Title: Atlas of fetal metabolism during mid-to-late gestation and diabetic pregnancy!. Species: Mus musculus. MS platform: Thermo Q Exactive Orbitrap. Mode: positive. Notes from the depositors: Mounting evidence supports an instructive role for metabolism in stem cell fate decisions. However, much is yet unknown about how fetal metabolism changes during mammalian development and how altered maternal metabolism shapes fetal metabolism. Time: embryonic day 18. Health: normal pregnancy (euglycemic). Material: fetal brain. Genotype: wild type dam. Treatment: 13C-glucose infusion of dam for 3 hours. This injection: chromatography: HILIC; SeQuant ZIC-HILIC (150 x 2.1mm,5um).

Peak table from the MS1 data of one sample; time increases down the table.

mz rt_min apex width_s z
193.143 22.20 4.6e3 31 -
437.923 22.20 4.6e3 52 -
182.028 22.20 4.2e3 31 -
198.000 22.26 3.1e4 187 -
145.018 22.26 1.8e4 273 -
139.029 22.26 1.2e4 194 -
155.990 22.26 7.1e3 153 -
211.848 22.26 6.1e3 17 -
188.024 22.26 5.4e3 97 -
304.953 22.26 4.5e3 28 -
341.936 22.26 4.5e3 90 -
268.103 22.26 4.5e3 41 -
199.014 22.26 4.5e3 45 -
164.024 22.26 4.4e3 73 -
119.085 22.26 3.6e3 24 -
173.016 22.32 2.7e4 160 -
121.019 22.32 2.6e4 208 -
203.006 22.32 1.0e4 153 -
256.982 22.32 6.9e3 132 -
263.960 22.32 6.1e3 51 -
270.180 22.32 5.2e3 114 -
175.989 22.32 4.9e3 48 -
136.112 22.32 4.4e3 21 -
138.070 22.32 4.2e3 24 -
199.995 22.38 2.6e4 156 -
212.122 22.38 1.2e4 161 -
271.089 22.38 7.0e3 139 -
186.035 22.38 4.7e3 34 -
250.993 22.43 2.8e4 169 -
212.116 22.43 2.1e4 27 -
166.046 22.49 9.2e4 218 1
212.130 22.49 6.2e4 44 -
212.013 22.49 3.7e4 20 -
165.067 22.49 1.6e4 194 -
143.030 22.49 7.7e3 201 -
225.019 22.49 5.2e3 45 -
182.023 22.55 6.1e4 215 -
135.066 22.55 4.2e4 217 -
97.991 22.55 3.8e4 181 -
247.982 22.55 1.7e4 153 -
